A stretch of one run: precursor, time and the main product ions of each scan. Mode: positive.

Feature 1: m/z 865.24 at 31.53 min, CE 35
M/Z & Abundance \\
818.96 & 2 \\
721.11 & 8 \\
720.10 & 43 \\
719.09 & 100 \\
434.02 & 6 \\
433.09 & 29 \\

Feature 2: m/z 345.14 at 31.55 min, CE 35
M/Z & Abundance \\
327.18 & 4 \\
327.00 & 4 \\
324.95 & 3 \\
314.07 & 3 \\
313.08 & 14 \\
303.78 & 5 \\
301.05 & 6 \\
207.04 & 11 \\
205.99 & 100 \\
204.00 & 5 \\
139.92 & 9 \\

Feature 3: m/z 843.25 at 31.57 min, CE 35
M/Z & Abundance \\
833.37 & 2 \\
832.76 & 6 \\
825.25 & 2 \\
825.01 & 3 \\
824.09 & 2 \\
823.11 & 2 \\
822.85 & 2 \\
806.76 & 2 \\
712.74 & 3 \\
712.40 & 3 \\
711.68 & 4 \\
710.55 & 5 \\
703.72 & 2 \\
595.19 & 2 \\
594.77 & 6 \\
432.96 & 86 \\
286.99 & 100 \\

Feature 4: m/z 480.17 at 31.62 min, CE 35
M/Z & Abundance \\
457.58 & 9 \\
457.31 & 8 \\
455.48 & 5 \\
440.90 & 3 \\
439.82 & 100 \\
438.87 & 14 \\
437.86 & 70 \\
359.92 & 10 \\
359.55 & 3 \\
358.89 & 71 \\
342.05 & 8 \\
341.09 & 39 \\
330.07 & 3 \\
329.08 & 3 \\
326.97 & 5 \\
323.05 & 8 \\
310.94 & 4 \\
300.91 & 3 \\
300.02 & 16 \\
291.04 & 3 \\
281.84 & 5 \\
235.00 & 6 \\
204.91 & 5 \\
193.00 & 15 \\
187.05 & 4 \\
179.01 & 3 \\
175.08 & 6 \\
137.04 & 5 \\

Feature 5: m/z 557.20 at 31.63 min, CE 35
M/Z & Abundance \\
546.90 & 5 \\
543.52 & 3 \\
541.05 & 16 \\
540.06 & 100 \\
539.21 & 6 \\
538.92 & 6 \\
537.96 & 7 \\
537.41 & 3 \\
531.35 & 3 \\
521.22 & 3 \\
520.11 & 7 \\
519.85 & 10 \\
512.89 & 6 \\
471.85 & 9 \\
471.48 & 13 \\
465.71 & 5 \\
462.52 & 5 \\
462.14 & 14 \\
456.12 & 4 \\
418.08 & 4 \\
378.94 & 8 \\
377.91 & 70 \\
350.00 & 3 \\
349.82 & 4 \\
341.00 & 6 \\
332.18 & 4 \\
332.00 & 4 \\
259.99 & 3 \\

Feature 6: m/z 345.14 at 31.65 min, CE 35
M/Z & Abundance \\
327.00 & 4 \\
314.08 & 4 \\
313.05 & 13 \\
303.72 & 5 \\
301.01 & 3 \\
206.99 & 13 \\
205.96 & 100 \\
203.99 & 5 \\
139.94 & 13 \\

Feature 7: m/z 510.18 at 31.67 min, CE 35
M/Z & Abundance \\
492.77 & 4 \\
441.91 & 7 \\
389.89 & 7 \\
388.82 & 100 \\
372.18 & 4 \\
371.00 & 38 \\
358.94 & 7 \\
357.04 & 38 \\
353.10 & 12 \\
341.06 & 5 \\
329.91 & 23 \\
321.17 & 4 \\
312.00 & 11 \\
234.91 & 44 \\
222.98 & 5 \\
217.17 & 6 \\
217.01 & 6 \\
210.05 & 7 \\
209.01 & 90 \\
205.01 & 14 \\
193.01 & 5 \\
190.95 & 5 \\
187.05 & 9 \\
180.96 & 10 \\
178.97 & 6 \\
177.08 & 5 \\
176.87 & 6 \\
166.96 & 15 \\

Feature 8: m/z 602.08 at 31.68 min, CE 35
M/Z & Abundance \\
584.94 & 3 \\
583.99 & 11 \\
560.76 & 3 \\
559.95 & 8 \\
558.09 & 2 \\
556.97 & 2 \\
487.00 & 20 \\
486.01 & 100 \\
468.98 & 2 \\
468.00 & 6 \\
456.01 & 3 \\
455.06 & 10 \\
439.92 & 3 \\
321.94 & 2 \\

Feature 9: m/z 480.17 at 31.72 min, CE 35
M/Z & Abundance \\
457.30 & 4 \\
439.89 & 46 \\
438.97 & 4 \\
438.64 & 3 \\
437.90 & 31 \\
359.97 & 15 \\
358.94 & 100 \\
342.02 & 11 \\
341.05 & 49 \\
328.97 & 7 \\
327.18 & 5 \\
326.97 & 5 \\
323.03 & 13 \\
310.99 & 8 \\
309.06 & 3 \\
300.82 & 3 \\
299.88 & 26 \\
290.99 & 9 \\
281.95 & 5 \\
235.01 & 11 \\
204.96 & 8 \\
193.00 & 15 \\
187.01 & 4 \\
178.97 & 4 \\
174.94 & 5 \\
162.95 & 7 \\
161.00 & 6 \\
136.99 & 4 \\

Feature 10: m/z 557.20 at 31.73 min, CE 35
M/Z & Abundance \\
546.53 & 3 \\
543.48 & 4 \\
540.99 & 10 \\
539.96 & 100 \\
539.06 & 5 \\
538.04 & 4 \\
537.69 & 4 \\
531.55 & 3 \\
520.18 & 3 \\
519.87 & 3 \\
513.13 & 3 \\
503.24 & 2 \\
497.23 & 3 \\
471.81 & 4 \\
471.45 & 18 \\
470.80 & 3 \\
465.84 & 2 \\
462.15 & 12 \\
461.74 & 2 \\
456.44 & 2 \\
434.76 & 2 \\
412.04 & 3 \\
378.96 & 9 \\
378.73 & 5 \\
377.96 & 89 \\
350.19 & 3 \\
332.09 & 3 \\
260.02 & 5 \\

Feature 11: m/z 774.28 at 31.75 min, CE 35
M/Z & Abundance \\
755.90 & 14 \\
755.45 & 18 \\
755.04 & 28 \\
738.62 & 43 \\
727.73 & 20 \\
720.99 & 21 \\
720.67 & 25 \\
720.47 & 16 \\
690.75 & 53 \\
690.17 & 19 \\
612.83 & 20 \\
611.77 & 14 \\
607.08 & 24 \\
606.82 & 38 \\
588.96 & 44 \\
571.00 & 19 \\
559.12 & 74 \\
558.82 & 100 \\
558.52 & 72 \\
558.16 & 40 \\
557.64 & 19 \\
472.91 & 13 \\
379.12 & 35 \\
378.89 & 32 \\
340.92 & 23 \\
323.03 & 13 \\
310.96 & 43 \\
293.05 & 15 \\

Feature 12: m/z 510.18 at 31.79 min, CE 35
M/Z & Abundance \\
491.89 & 7 \\
490.92 & 7 \\
490.68 & 7 \\
467.09 & 7 \\
441.91 & 18 \\
389.87 & 9 \\
388.84 & 100 \\
371.08 & 57 \\
357.05 & 34 \\
353.11 & 9 \\
349.10 & 9 \\
341.04 & 12 \\
339.13 & 6 \\
329.93 & 37 \\
321.08 & 6 \\
312.09 & 14 \\
247.08 & 8 \\
234.86 & 38 \\
222.95 & 8 \\
210.06 & 9 \\
209.05 & 84 \\
204.99 & 19 \\
193.08 & 9 \\
191.00 & 9 \\
187.00 & 14 \\
180.99 & 14 \\
176.99 & 11 \\
167.02 & 19 \\

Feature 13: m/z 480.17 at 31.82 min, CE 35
M/Z & Abundance \\
463.00 & 3 \\
461.08 & 2 \\
460.91 & 2 \\
457.50 & 8 \\
457.09 & 3 \\
456.91 & 3 \\
456.54 & 4 \\
455.44 & 9 \\
439.83 & 100 \\
438.82 & 12 \\
437.86 & 66 \\
360.08 & 7 \\
359.88 & 8 \\
358.96 & 95 \\
342.13 & 3 \\
341.91 & 2 \\
341.09 & 16 \\
329.05 & 3 \\
327.00 & 2 \\
323.06 & 4 \\
311.05 & 4 \\
300.04 & 11 \\
291.13 & 3 \\
281.99 & 2 \\
234.86 & 3 \\
205.18 & 2 \\
204.97 & 3 \\
192.98 & 6 \\

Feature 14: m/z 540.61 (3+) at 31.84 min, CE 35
M/Z & Abundance \\
737.27 & 37 \\
736.73 & 81 \\
736.30 & 100 \\
680.32 & 5 \\
679.72 & 4 \\
626.15 & 4 \\
582.66 & 7 \\
526.24 & 4 \\
525.67 & 6 \\
525.41 & 10 \\
521.93 & 5 \\
521.00 & 5 \\
509.78 & 16 \\
509.47 & 14 \\
498.77 & 5 \\
498.52 & 3 \\
498.15 & 3 \\
497.64 & 6 \\
497.47 & 5 \\
491.42 & 17 \\
491.10 & 17 \\
486.86 & 8 \\
468.96 & 4 \\
456.22 & 5 \\
450.88 & 10 \\
322.98 & 5 \\
280.89 & 3 \\
260.12 & 6 \\

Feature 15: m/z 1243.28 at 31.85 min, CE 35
M/Z & Abundance \\
634.05 & 23 \\
633.04 & 100 \\
487.10 & 15 \\

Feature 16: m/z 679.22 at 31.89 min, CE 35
M/Z & Abundance \\
665.80 & 8 \\
661.94 & 7 \\
660.91 & 10 \\
660.60 & 6 \\
659.94 & 10 \\
659.74 & 8 \\
659.17 & 10 \\
658.95 & 10 \\
658.74 & 9 \\
634.11 & 14 \\
633.17 & 17 \\
632.97 & 22 \\
631.78 & 8 \\
443.90 & 13 \\
431.09 & 6 \\
340.84 & 37 \\
324.01 & 12 \\
323.06 & 100 \\
312.07 & 11 \\
310.98 & 84 \\
299.94 & 6 \\
298.96 & 20 \\
296.98 & 9 \\
291.07 & 21 \\
278.99 & 21 \\
258.99 & 6 \\
251.00 & 16 \\
233.08 & 13 \\

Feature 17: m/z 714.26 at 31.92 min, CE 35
M/Z & Abundance \\
695.02 & 5 \\
679.90 & 12 \\
679.54 & 9 \\
678.78 & 100 \\
677.89 & 13 \\
676.91 & 29 \\
676.09 & 6 \\
675.05 & 9 \\
674.77 & 5 \\
672.77 & 5 \\
671.75 & 5 \\
668.93 & 4 \\
667.77 & 4 \\
667.00 & 8 \\
666.74 & 6 \\
550.75 & 4 \\
464.76 & 4 \\
356.06 & 5 \\
341.87 & 5 \\
340.87 & 44 \\
340.47 & 19 \\
324.13 & 7 \\
323.08 & 60 \\
312.04 & 10 \\
311.04 & 86 \\
291.05 & 4 \\
279.02 & 13 \\
251.10 & 8 \\

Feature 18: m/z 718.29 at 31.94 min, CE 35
M/Z & Abundance \\
700.96 & 7 \\
700.04 & 2 \\
699.82 & 3 \\
698.93 & 3 \\
682.63 & 8 \\
681.85 & 3 \\
681.64 & 3 \\
680.88 & 3 \\
672.91 & 51 \\
670.80 & 2 \\
544.01 & 5 \\
543.13 & 100 \\
388.84 & 5 \\
388.56 & 4 \\
371.00 & 3 \\
370.79 & 3 \\
361.04 & 4 \\
341.01 & 2 \\
330.77 & 3 \\
323.00 & 2 \\

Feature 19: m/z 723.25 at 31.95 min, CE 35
M/Z & Abundance \\
705.20 & 12 \\
694.22 & 7 \\
693.99 & 7 \\
693.11 & 24 \\
691.97 & 11 \\
677.95 & 15 \\
677.62 & 13 \\
676.90 & 73 \\
675.95 & 53 \\
674.11 & 8 \\
547.08 & 15 \\
546.16 & 15 \\
545.88 & 14 \\
545.09 & 23 \\
513.35 & 7 \\
513.09 & 19 \\
498.06 & 7 \\
497.47 & 8 \\
497.08 & 27 \\
495.00 & 14 \\
484.22 & 8 \\
484.04 & 8 \\
483.09 & 30 \\
469.83 & 12 \\
430.02 & 29 \\
429.05 & 100 \\
317.12 & 9 \\
316.91 & 12 \\

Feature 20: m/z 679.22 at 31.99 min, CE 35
M/Z & Abundance \\
665.81 & 6 \\
665.46 & 3 \\
661.07 & 4 \\
660.01 & 4 \\
659.08 & 6 \\
634.18 & 5 \\
633.15 & 12 \\
472.99 & 3 \\
464.06 & 3 \\
443.72 & 4 \\
340.99 & 26 \\
323.97 & 5 \\
323.10 & 99 \\
312.01 & 3 \\
311.10 & 100 \\
299.99 & 3 \\
299.08 & 7 \\
297.02 & 4 \\
291.13 & 21 \\
279.09 & 20 \\
263.04 & 3 \\
259.03 & 4 \\
251.17 & 12 \\
251.02 & 13 \\
233.05 & 3 \\
231.09 & 4 \\
219.14 & 5 \\
216.97 & 3 \\

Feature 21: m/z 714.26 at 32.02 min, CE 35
M/Z & Abundance \\
695.00 & 6 \\
679.84 & 17 \\
679.62 & 16 \\
678.79 & 100 \\
677.67 & 5 \\
677.18 & 7 \\
676.94 & 12 \\
674.98 & 5 \\
671.87 & 4 \\
669.04 & 4 \\
668.73 & 5 \\
667.10 & 4 \\
599.90 & 4 \\
356.00 & 4 \\
341.91 & 7 \\
340.82 & 56 \\
324.17 & 6 \\
324.00 & 6 \\
323.05 & 48 \\
312.18 & 11 \\
312.00 & 10 \\
310.98 & 93 \\
291.17 & 5 \\
291.02 & 4 \\
278.99 & 9 \\
251.10 & 10 \\
246.99 & 4 \\
246.83 & 4 \\

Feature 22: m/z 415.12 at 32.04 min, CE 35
M/Z & Abundance \\
406.48 & 3 \\
404.52 & 4 \\
403.90 & 3 \\
403.69 & 4 \\
398.76 & 4 \\
398.15 & 3 \\
396.92 & 75 \\
396.07 & 9 \\
395.35 & 3 \\
392.45 & 3 \\
374.78 & 19 \\
373.63 & 19 \\
372.97 & 5 \\
372.22 & 4 \\
371.13 & 17 \\
365.27 & 3 \\
346.08 & 4 \\
345.86 & 7 \\
332.69 & 3 \\
327.91 & 3 \\
326.97 & 3 \\
325.96 & 4 \\
324.00 & 3 \\
322.98 & 100 \\
305.01 & 34 \\
238.88 & 70 \\
198.51 & 3 \\
146.96 & 51 \\

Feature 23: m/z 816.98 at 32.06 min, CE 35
M/Z & Abundance \\
798.92 & 10 \\
798.24 & 8 \\
797.00 & 6 \\
786.20 & 10 \\
784.08 & 10 \\
783.17 & 25 \\
772.95 & 7 \\
658.15 & 7 \\
640.24 & 11 \\
640.01 & 9 \\
619.05 & 9 \\
616.92 & 7 \\
535.86 & 10 \\
533.87 & 18 \\
531.87 & 10 \\
457.34 & 9 \\
443.90 & 7 \\
441.99 & 44 \\
441.79 & 44 \\
441.02 & 14 \\
440.78 & 14 \\
439.80 & 100 \\
438.89 & 10 \\
437.83 & 50 \\
347.90 & 11 \\
345.86 & 19 \\
343.92 & 11 \\
241.95 & 10 \\

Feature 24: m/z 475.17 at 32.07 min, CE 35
M/Z & Abundance \\
313.99 & 15 \\
312.99 & 100 \\
226.99 & 7 \\
209.07 & 2 \\
191.09 & 2 \\
187.95 & 4 \\

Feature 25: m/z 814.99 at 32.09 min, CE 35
M/Z & Abundance \\
804.36 & 7 \\
796.09 & 5 \\
795.02 & 6 \\
784.11 & 7 \\
783.09 & 12 \\
782.74 & 9 \\
765.16 & 6 \\
667.18 & 6 \\
657.89 & 8 \\
640.07 & 9 \\
619.05 & 11 \\
616.93 & 7 \\
534.00 & 12 \\
533.79 & 13 \\
531.87 & 9 \\
457.39 & 6 \\
455.39 & 8 \\
441.94 & 25 \\
440.99 & 8 \\
440.67 & 7 \\
439.90 & 90 \\
438.85 & 15 \\
437.90 & 100 \\
345.91 & 18 \\
343.88 & 15 \\
261.01 & 5 \\
242.23 & 6 \\
242.05 & 9 \\

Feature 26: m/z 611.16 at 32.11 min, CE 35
M/Z & Abundance \\
592.37 & 2 \\
591.12 & 3 \\
578.20 & 6 \\
577.18 & 17 \\
560.15 & 2 \\
450.08 & 10 \\
449.69 & 4 \\
448.99 & 58 \\
448.18 & 100 \\
437.13 & 4 \\
436.07 & 11 \\
434.11 & 2 \\
399.19 & 4 \\
398.21 & 28 \\
397.19 & 94 \\
380.02 & 3 \\
369.07 & 4 \\
368.12 & 10 \\
366.32 & 5 \\
366.07 & 4 \\
365.21 & 10 \\
354.99 & 3 \\
302.96 & 12 \\
236.08 & 10 \\
224.06 & 3 \\
195.92 & 2 \\
194.99 & 18 \\
173.95 & 4 \\

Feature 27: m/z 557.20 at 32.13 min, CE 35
M/Z & Abundance \\
549.33 & 5 \\
548.87 & 5 \\
546.63 & 11 \\
543.31 & 7 \\
543.10 & 6 \\
541.10 & 9 \\
540.83 & 4 \\
540.04 & 80 \\
539.36 & 6 \\
539.18 & 8 \\
539.00 & 8 \\
538.38 & 4 \\
538.08 & 6 \\
526.58 & 3 \\
514.91 & 4 \\
509.21 & 5 \\
503.13 & 5 \\
471.61 & 22 \\
470.89 & 5 \\
468.86 & 4 \\
465.55 & 4 \\
462.52 & 11 \\
462.10 & 31 \\
451.07 & 3 \\
448.31 & 3 \\
414.42 & 4 \\
378.92 & 5 \\
377.95 & 100 \\

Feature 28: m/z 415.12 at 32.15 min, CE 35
M/Z & Abundance \\
407.15 & 5 \\
406.62 & 13 \\
402.43 & 6 \\
399.96 & 5 \\
398.07 & 8 \\
396.95 & 63 \\
396.16 & 21 \\
394.42 & 8 \\
393.78 & 13 \\
391.51 & 9 \\
379.16 & 8 \\
375.00 & 12 \\
374.72 & 22 \\
373.73 & 46 \\
373.09 & 5 \\
372.69 & 17 \\
371.27 & 6 \\
353.34 & 5 \\
345.81 & 6 \\
341.01 & 6 \\
332.64 & 6 \\
327.87 & 5 \\
326.09 & 7 \\
322.95 & 100 \\
305.04 & 30 \\
250.90 & 6 \\
238.88 & 67 \\
146.97 & 48 \\

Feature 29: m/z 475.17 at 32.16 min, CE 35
M/Z & Abundance \\
314.03 & 14 \\
312.96 & 100 \\
227.05 & 10 \\
187.91 & 5 \\

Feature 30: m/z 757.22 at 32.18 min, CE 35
M/Z & Abundance \\
738.92 & 3 \\
738.08 & 3 \\
737.21 & 2 \\
720.92 & 2 \\
718.64 & 2 \\
712.50 & 2 \\
710.53 & 4 \\
595.96 & 10 \\
594.86 & 41 \\
594.00 & 4 \\
580.15 & 2 \\
579.99 & 2 \\
579.19 & 2 \\
577.47 & 2 \\
577.05 & 2 \\
456.91 & 3 \\
448.97 & 9 \\
433.95 & 11 \\
433.71 & 8 \\
432.96 & 82 \\
430.96 & 3 \\
288.18 & 5 \\
287.91 & 9 \\
286.96 & 100 \\

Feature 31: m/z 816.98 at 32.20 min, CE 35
M/Z & Abundance \\
798.14 & 6 \\
797.91 & 4 \\
786.33 & 6 \\
784.24 & 9 \\
784.04 & 6 \\
783.08 & 12 \\
679.79 & 6 \\
657.96 & 6 \\
641.04 & 7 \\
640.17 & 8 \\
618.98 & 7 \\
616.92 & 4 \\
535.88 & 9 \\
533.89 & 14 \\
532.18 & 7 \\
531.92 & 5 \\
457.49 & 7 \\
443.77 & 5 \\
442.86 & 5 \\
441.92 & 44 \\
440.86 & 15 \\
439.91 & 100 \\
438.95 & 8 \\
437.86 & 38 \\
347.79 & 7 \\
345.82 & 14 \\
343.85 & 10 \\
241.95 & 7 \\

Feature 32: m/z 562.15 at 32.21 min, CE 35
M/Z & Abundance \\
545.14 & 6 \\
544.19 & 7 \\
513.47 & 8 \\
513.26 & 7 \\
513.09 & 8 \\
512.92 & 8 \\
512.72 & 7 \\
512.38 & 14 \\
511.93 & 7 \\
511.58 & 10 \\
476.35 & 10 \\
476.12 & 20 \\
475.77 & 40 \\
475.44 & 60 \\
475.13 & 63 \\
474.77 & 63 \\
474.45 & 55 \\
474.17 & 95 \\
465.85 & 10 \\
463.39 & 7 \\
447.09 & 11 \\
446.10 & 43 \\
401.08 & 19 \\
400.92 & 22 \\
400.01 & 100 \\
303.09 & 7 \\
282.17 & 14 \\
282.00 & 12 \\

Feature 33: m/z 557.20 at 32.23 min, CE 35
M/Z & Abundance \\
546.44 & 4 \\
543.22 & 4 \\
542.79 & 5 \\
540.92 & 16 \\
540.00 & 90 \\
539.05 & 10 \\
538.32 & 4 \\
538.18 & 5 \\
538.02 & 4 \\
536.79 & 4 \\
535.55 & 10 \\
525.27 & 4 \\
514.49 & 4 \\
513.02 & 4 \\
511.05 & 4 \\
503.11 & 7 \\
502.79 & 5 \\
482.52 & 5 \\
471.72 & 20 \\
471.50 & 28 \\
466.51 & 5 \\
465.50 & 4 \\
462.22 & 33 \\
461.64 & 7 \\
456.58 & 5 \\
419.47 & 4 \\
379.00 & 9 \\
377.93 & 100 \\

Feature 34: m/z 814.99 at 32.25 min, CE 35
M/Z & Abundance \\
797.13 & 6 \\
796.19 & 5 \\
795.02 & 5 \\
784.11 & 5 \\
783.24 & 13 \\
782.97 & 12 \\
768.81 & 6 \\
765.09 & 6 \\
658.13 & 6 \\
641.34 & 5 \\
640.11 & 8 \\
619.08 & 8 \\
618.82 & 8 \\
616.93 & 6 \\
533.94 & 10 \\
533.72 & 15 \\
531.91 & 17 \\
486.04 & 5 \\
455.42 & 6 \\
441.87 & 19 \\
441.04 & 9 \\
440.73 & 5 \\
439.90 & 100 \\
438.87 & 17 \\
437.87 & 76 \\
345.90 & 16 \\
343.91 & 18 \\
241.95 & 10 \\

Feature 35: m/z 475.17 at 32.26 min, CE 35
M/Z & Abundance \\
456.91 & 8 \\
456.61 & 4 \\
455.94 & 3 \\
455.69 & 4 \\
439.07 & 2 \\
429.00 & 3 \\
327.01 & 3 \\
314.06 & 19 \\
313.01 & 100 \\
227.03 & 14 \\
209.07 & 3 \\
191.00 & 3 \\
188.26 & 2 \\
188.02 & 5 \\

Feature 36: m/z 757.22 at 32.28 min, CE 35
M/Z & Abundance \\
595.90 & 5 \\
594.92 & 45 \\
449.00 & 4 \\
433.92 & 8 \\
432.95 & 89 \\
347.18 & 3 \\
288.01 & 8 \\
287.01 & 100 \\

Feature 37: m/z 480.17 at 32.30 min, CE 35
M/Z & Abundance \\
460.96 & 4 \\
457.48 & 8 \\
456.55 & 4 \\
455.51 & 7 \\
439.90 & 100 \\
438.93 & 13 \\
437.91 & 71 \\
359.93 & 10 \\
359.73 & 10 \\
358.87 & 84 \\
342.08 & 6 \\
341.05 & 47 \\
328.93 & 5 \\
327.02 & 4 \\
323.06 & 10 \\
311.01 & 9 \\
300.08 & 13 \\
299.88 & 12 \\
291.06 & 6 \\
281.97 & 5 \\
234.97 & 7 \\
205.00 & 7 \\
193.02 & 14 \\
187.05 & 4 \\
179.00 & 5 \\
174.99 & 5 \\
160.92 & 4 \\
136.96 & 4 \\

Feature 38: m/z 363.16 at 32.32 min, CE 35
M/Z & Abundance \\
344.99 & 100 \\
332.12 & 2 \\
331.00 & 12 \\

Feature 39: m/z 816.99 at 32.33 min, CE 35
M/Z & Abundance \\
797.16 & 5 \\
784.20 & 7 \\
783.98 & 8 \\
783.08 & 20 \\
657.94 & 6 \\
618.98 & 10 \\
536.02 & 6 \\
535.79 & 6 \\
534.97 & 5 \\
533.87 & 15 \\
531.95 & 9 \\
457.63 & 6 \\
457.13 & 5 \\
455.45 & 6 \\
455.28 & 5 \\
443.87 & 5 \\
442.93 & 5 \\
441.87 & 44 \\
441.07 & 10 \\
440.86 & 14 \\
440.66 & 12 \\
439.82 & 100 \\
438.89 & 12 \\
437.83 & 54 \\
345.87 & 21 \\
343.88 & 10 \\
243.94 & 5 \\
242.00 & 9 \\

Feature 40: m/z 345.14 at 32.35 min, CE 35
M/Z & Abundance \\
327.04 & 3 \\
314.04 & 2 \\
313.04 & 10 \\
303.79 & 3 \\
207.00 & 9 \\
206.01 & 100 \\
204.09 & 5 \\
139.92 & 8 \\

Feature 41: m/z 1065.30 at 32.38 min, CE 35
M/Z & Abundance \\
1047.20 & 27 \\
1046.89 & 25 \\
1038.51 & 49 \\
1037.67 & 44 \\
1037.46 & 50 \\
1037.22 & 39 \\
996.31 & 26 \\
995.59 & 61 \\
994.59 & 100 \\
976.40 & 27 \\
949.80 & 38 \\
949.61 & 41 \\
948.81 & 41 \\
948.54 & 89 \\
881.57 & 74 \\
865.36 & 43 \\
864.54 & 38 \\
864.31 & 31 \\
863.53 & 60 \\
863.21 & 44 \\
856.34 & 36 \\
785.45 & 39 \\
632.82 & 40 \\
632.48 & 25 \\
614.72 & 39 \\
452.91 & 25 \\
432.97 & 58 \\
320.95 & 36 \\

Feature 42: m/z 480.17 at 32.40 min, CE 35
M/Z & Abundance \\
457.67 & 3 \\
457.31 & 5 \\
439.88 & 38 \\
438.84 & 5 \\
437.89 & 30 \\
359.87 & 14 \\
358.88 & 100 \\
342.01 & 9 \\
341.05 & 65 \\
332.96 & 5 \\
328.95 & 9 \\
327.01 & 10 \\
324.13 & 4 \\
323.21 & 11 \\
322.97 & 11 \\
310.99 & 14 \\
299.94 & 23 \\
291.30 & 4 \\
291.05 & 4 \\
281.95 & 7 \\
235.00 & 13 \\
204.97 & 8 \\
192.96 & 17 \\
187.00 & 7 \\
179.04 & 4 \\
174.98 & 4 \\
160.89 & 8 \\
137.04 & 5 \\

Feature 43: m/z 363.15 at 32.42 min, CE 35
M/Z & Abundance \\
353.46 & 2 \\
353.16 & 2 \\
352.48 & 2 \\
345.97 & 4 \\
345.03 & 100 \\
331.97 & 3 \\
331.01 & 12 \\
322.73 & 2 \\
320.87 & 3 \\
318.94 & 3 \\
316.16 & 3 \\

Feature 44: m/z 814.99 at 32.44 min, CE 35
M/Z & Abundance \\
797.88 & 5 \\
796.81 & 8 \\
796.25 & 8 \\
794.99 & 7 \\
783.03 & 17 \\
769.17 & 5 \\
738.19 & 5 \\
658.26 & 5 \\
658.06 & 7 \\
640.03 & 5 \\
619.04 & 9 \\
535.86 & 6 \\
533.99 & 14 \\
533.74 & 10 \\
531.84 & 14 \\
457.55 & 12 \\
456.99 & 5 \\
441.93 & 23 \\
440.91 & 15 \\
439.87 & 100 \\
438.92 & 17 \\
437.86 & 88 \\
345.99 & 10 \\
345.70 & 9 \\
343.82 & 15 \\
341.87 & 6 \\
242.07 & 6 \\
241.84 & 8 \\

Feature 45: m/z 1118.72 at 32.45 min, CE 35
M/Z & Abundance \\
1101.53 & 60 \\
1101.33 & 78 \\
1101.13 & 35 \\
1099.85 & 49 \\
1099.45 & 37 \\
1095.76 & 35 \\
1070.74 & 31 \\
1064.36 & 78 \\
1041.31 & 49 \\
1028.94 & 31 \\
1021.58 & 41 \\
1008.55 & 30 \\
1005.14 & 35 \\
892.86 & 45 \\
868.94 & 34 \\
811.40 & 32 \\
810.24 & 33 \\
742.76 & 29 \\
687.10 & 100 \\
686.83 & 52 \\
685.91 & 31 \\
685.59 & 30 \\
580.40 & 34 \\
447.76 & 50 \\
432.88 & 30 \\
432.63 & 32 \\
379.06 & 59 \\
355.17 & 37 \\

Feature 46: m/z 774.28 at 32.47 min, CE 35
M/Z & Abundance \\
754.76 & 24 \\
738.85 & 69 \\
738.52 & 54 \\
738.24 & 31 \\
736.91 & 24 \\
731.82 & 19 \\
730.28 & 20 \\
726.73 & 22 \\
721.06 & 34 \\
720.67 & 17 \\
703.10 & 18 \\
691.26 & 22 \\
690.88 & 52 \\
660.77 & 19 \\
606.84 & 18 \\
606.36 & 26 \\
589.00 & 55 \\
558.89 & 100 \\
558.43 & 41 \\
558.15 & 34 \\
557.91 & 25 \\
448.85 & 24 \\
379.04 & 60 \\
340.87 & 24 \\
323.10 & 34 \\
322.92 & 22 \\
311.10 & 54 \\
310.65 & 25 \\

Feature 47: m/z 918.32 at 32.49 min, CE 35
M/Z & Abundance \\
899.23 & 7 \\
898.93 & 8 \\
773.17 & 12 \\
772.89 & 8 \\
772.13 & 30 \\
721.88 & 16 \\
721.61 & 8 \\
720.78 & 48 \\
589.79 & 11 \\
588.90 & 42 \\
559.96 & 15 \\
559.01 & 100 \\
542.11 & 7 \\
541.09 & 22 \\
523.00 & 23 \\
486.04 & 9 \\
419.06 & 7 \\
402.18 & 6 \\
401.10 & 13 \\
377.01 & 7 \\
341.17 & 7 \\
340.91 & 9 \\
335.05 & 8 \\
325.13 & 9 \\
322.98 & 23 \\
312.12 & 7 \\
311.08 & 20 \\
279.14 & 7 \\

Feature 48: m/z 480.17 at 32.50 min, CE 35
M/Z & Abundance \\
461.69 & 3 \\
457.49 & 6 \\
455.48 & 4 \\
439.87 & 42 \\
438.85 & 9 \\
437.91 & 39 \\
359.89 & 10 \\
358.88 & 100 \\
342.05 & 13 \\
341.10 & 60 \\
329.02 & 8 \\
327.01 & 8 \\
323.98 & 3 \\
323.14 & 18 \\
312.17 & 5 \\
311.05 & 12 \\
310.65 & 4 \\
299.96 & 28 \\
291.13 & 5 \\
281.96 & 7 \\
234.92 & 12 \\
204.95 & 8 \\
192.98 & 16 \\
187.00 & 6 \\
178.91 & 4 \\
175.04 & 7 \\
160.98 & 6 \\
137.04 & 4 \\

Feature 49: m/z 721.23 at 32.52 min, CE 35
M/Z & Abundance \\
704.07 & 8 \\
703.02 & 25 \\
702.69 & 15 \\
701.95 & 19 \\
691.02 & 13 \\
678.06 & 21 \\
677.14 & 73 \\
675.06 & 9 \\
589.09 & 8 \\
588.89 & 9 \\
558.99 & 100 \\
541.13 & 13 \\
540.83 & 13 \\
523.04 & 24 \\
522.73 & 9 \\
435.08 & 9 \\
432.96 & 8 \\
365.16 & 9 \\
359.04 & 12 \\
347.04 & 10 \\
344.96 & 9 \\
341.01 & 11 \\
334.86 & 9 \\
325.08 & 15 \\
323.05 & 44 \\
311.11 & 35 \\
291.16 & 8 \\
279.02 & 8 \\

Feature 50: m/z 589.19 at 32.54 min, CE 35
M/Z & Abundance \\
572.10 & 17 \\
571.92 & 15 \\
571.00 & 43 \\
570.61 & 11 \\
570.32 & 10 \\
560.03 & 14 \\
559.80 & 12 \\
558.98 & 100 \\
555.49 & 10 \\
542.17 & 15 \\
541.09 & 35 \\
540.83 & 26 \\
523.19 & 21 \\
523.00 & 16 \\
522.82 & 21 \\
505.95 & 9 \\
504.91 & 13 \\
428.11 & 10 \\
413.17 & 12 \\
412.98 & 12 \\
409.11 & 19 \\
408.88 & 15 \\
401.16 & 10 \\
341.00 & 13 \\
324.05 & 11 \\
323.00 & 48 \\
310.96 & 37 \\
229.04 & 9 \\

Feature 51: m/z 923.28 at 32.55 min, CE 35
M/Z & Abundance \\
905.32 & 3 \\
905.15 & 3 \\
904.89 & 3 \\
880.14 & 17 \\
879.16 & 44 \\
876.62 & 2 \\
837.05 & 2 \\
761.19 & 2 \\
745.09 & 5 \\
744.05 & 27 \\
743.05 & 100 \\
713.99 & 6 \\
713.77 & 2 \\
713.06 & 7 \\
701.23 & 4 \\
700.19 & 5 \\
699.14 & 10 \\
669.09 & 2 \\
657.22 & 3 \\
543.03 & 5 \\
432.95 & 4 \\
403.02 & 2 \\
286.99 & 2 \\

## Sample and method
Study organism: Lotus japonicus
Acquired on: LTQ-FT (Thermo Fisher Scientific)
Run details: ecotype: MG-20; organism: Lotus japonicus; tissue: stem
Title: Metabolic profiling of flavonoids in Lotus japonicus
